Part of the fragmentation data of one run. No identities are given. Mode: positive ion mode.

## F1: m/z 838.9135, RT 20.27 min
mz,intensity
158.977,85
226.971,999
294.967,107
362.959,437
430.953,421
498.944,88
566.947,48

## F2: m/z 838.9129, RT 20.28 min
mz,intensity
158.977,99
226.972,999
294.964,110
362.961,321
430.952,326
498.943,42

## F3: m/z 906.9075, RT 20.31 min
mz,intensity
158.978,107
226.971,999
227.977,59
294.967,85
362.957,490
430.953,539
431.957,58
498.949,92
566.940,129
634.932,45
770.919,44

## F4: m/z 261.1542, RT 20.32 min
mz,intensity
109.107,48
128.068,60
131.099,74
137.105,49
149.113,53
167.168,49
179.100,58
189.068,81
189.119,49
190.168,49
193.150,67
214.242,48
219.175,46
261.152,999

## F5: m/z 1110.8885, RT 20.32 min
mz,intensity
158.974,76
200.965,63
226.971,696
294.969,94
362.959,634
363.962,68
430.951,999
431.962,109
432.942,49
498.950,324
499.954,70
566.936,453
567.027,41
567.951,42
634.931,291
635.933,68
636.941,56
702.929,282
703.935,98
770.914,163
771.918,55
771.961,40
838.915,120
839.893,42
906.914,47

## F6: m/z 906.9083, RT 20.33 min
mz,intensity
158.978,117
226.971,999
227.974,49
294.970,74
362.959,644
430.955,423
498.945,159
566.940,127

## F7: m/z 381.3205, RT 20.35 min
mz,intensity
95.092,39
112.083,52
113.090,30
126.101,101
129.113,29
157.143,49
175.049,36
175.109,29
177.062,34
178.138,95
179.110,37
180.124,58
194.102,48
225.175,82
234.134,317
235.135,77
235.171,56
236.152,131
237.156,44
245.845,36
261.173,51
263.165,37
263.194,57
264.166,34
264.207,30
265.170,72
265.286,32
279.199,116
284.104,33
291.197,484
292.201,120
322.234,62
336.258,519
337.258,201
379.246,31
381.319,999

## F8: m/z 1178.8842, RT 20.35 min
mz,intensity
158.978,216
159.973,55
226.974,587
227.974,112
242.942,94
251.062,74
315.222,56
343.215,67
362.956,504
430.955,999
431.951,101
432.962,75
435.026,58
474.950,59
498.941,500
566.939,470
567.938,98
634.928,405
635.944,78
640.880,68
670.911,63
702.853,58
702.926,337
703.938,83
704.937,92
770.918,211
771.940,60
772.910,54
776.874,62
814.968,54
838.899,164
841.885,57
860.978,58
906.907,163
944.965,61
974.962,59

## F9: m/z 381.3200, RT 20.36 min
mz,intensity
112.086,166
113.093,49
126.101,155
128.116,83
152.102,52
176.082,44
178.098,80
179.093,43
180.121,85
189.058,41
192.115,42
206.102,45
206.135,105
225.180,144
227.164,37
234.133,216
236.144,170
251.050,45
263.158,110
263.199,47
279.193,175
281.201,42
291.199,648
292.198,52
293.214,89
295.244,46
306.248,37
314.732,44
321.198,44
322.245,43
334.207,40
336.258,868
336.299,61
337.259,129
339.226,81
381.323,999

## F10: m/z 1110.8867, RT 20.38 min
mz,intensity
158.979,51
168.101,52
176.992,61
200.974,100
215.050,54
226.971,769
227.975,66
242.942,149
271.004,57
294.959,72
362.955,615
378.951,62
411.136,55
420.922,62
430.951,999
432.950,70
439.017,50
446.309,51
477.020,53
498.949,322
499.966,66
509.003,55
566.943,519
634.873,71
634.926,127
635.945,69
636.928,51
650.917,52
683.872,58
702.931,354
770.904,76
770.936,74
773.908,50
838.926,86
851.077,57
906.884,79

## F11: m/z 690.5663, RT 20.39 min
mz,intensity
95.098,72
109.109,43
123.129,91
137.142,60
158.978,170
200.970,45
216.944,309
221.246,51
226.971,672
239.256,94
280.291,110
282.301,56
284.941,58
311.285,46
352.923,89
547.524,267
548.524,60
549.537,999
550.540,425
551.546,73
687.195,40

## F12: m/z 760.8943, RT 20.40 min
mz,intensity
158.976,171
163.013,40
207.069,41
216.942,349
217.095,41
217.943,56
218.938,90
226.972,999
352.930,271
362.956,102
419.027,51
420.917,80
430.955,88

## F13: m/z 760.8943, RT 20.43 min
mz,intensity
143.083,78
158.976,162
174.952,91
175.055,61
200.964,108
212.196,68
216.944,689
218.938,117
226.973,999
227.089,71
227.974,120
242.946,58
251.056,74
267.016,57
282.998,59
285.268,81
289.281,61
298.052,63
303.069,57
313.941,64
329.280,62
352.926,138
355.023,76
362.950,187
372.153,71
374.269,59
420.922,225
422.932,58
430.915,80
430.940,74
624.899,69
667.837,66
674.575,61
714.791,83
753.506,60
758.041,58

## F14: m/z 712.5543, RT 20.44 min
mz,intensity
118.101,60
120.976,444
123.128,87
140.081,173
164.022,999
176.085,62
182.030,75
191.191,62
208.084,65
216.940,87
226.972,60
234.917,64
237.245,93
311.303,59
324.970,60
376.341,77
413.239,225
414.247,118
415.260,139
433.275,88
540.050,57
548.511,76
549.543,772
550.537,187
569.501,102
570.511,85
571.521,722
572.523,231
573.528,118
575.550,522
576.558,69
667.494,84
669.516,480
670.515,179
710.534,66
712.557,660

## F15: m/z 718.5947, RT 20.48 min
mz,intensity
109.108,49
121.110,48
123.126,57
131.021,44
149.144,70
265.276,106
280.283,40
308.322,44
312.281,41
575.554,999
576.557,518
577.574,512
578.568,144
579.572,75

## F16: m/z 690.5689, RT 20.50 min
mz,intensity
95.094,48
135.128,42
219.231,56
237.241,125
239.258,61
280.288,71
547.524,208
548.523,70
549.535,999
550.540,417
551.545,87

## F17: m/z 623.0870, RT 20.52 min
mz,intensity
126.002,41
269.959,40
274.955,39
289.970,47
290.954,48
291.965,33
309.979,45
311.970,42
331.983,101
333.980,37
351.991,90
352.974,33
353.986,51
374.002,40
392.005,32
394.006,217
396.003,32
414.016,140
416.003,117
456.027,220
458.027,35
476.035,207
478.033,317
479.027,48
540.056,782
541.056,118
558.067,249
623.085,999

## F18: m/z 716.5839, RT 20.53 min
mz,intensity
95.094,110
97.109,69
107.092,52
109.109,55
121.112,47
134.105,66
135.127,136
137.144,75
149.149,62
151.158,64
164.020,82
219.231,86
237.239,75
256.186,42
265.275,115
266.287,42
280.290,166
313.307,42
436.140,41
555.452,40
575.556,999
576.558,370
577.475,44
577.573,280
578.579,144

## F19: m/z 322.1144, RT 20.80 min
mz,intensity
98.001,70
109.062,52
135.040,180
142.985,64
152.070,999
153.060,118
158.033,71
181.111,59
200.149,70
210.011,73
222.054,57
229.098,81
233.170,86
235.118,55
237.922,64
237.954,90
237.987,53
238.913,61
253.938,63
254.115,59
254.975,59
260.925,89
263.267,50
264.954,66
266.927,59
267.008,71
270.026,70
274.158,61
276.892,51
277.143,51
278.027,61
300.772,51
304.990,56
320.193,67

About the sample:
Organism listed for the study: Colostethus panamansis
Mass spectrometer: maXis
Setting: dorsal skin
Extract: ethyl acetate
Medium: R2A broth
Title: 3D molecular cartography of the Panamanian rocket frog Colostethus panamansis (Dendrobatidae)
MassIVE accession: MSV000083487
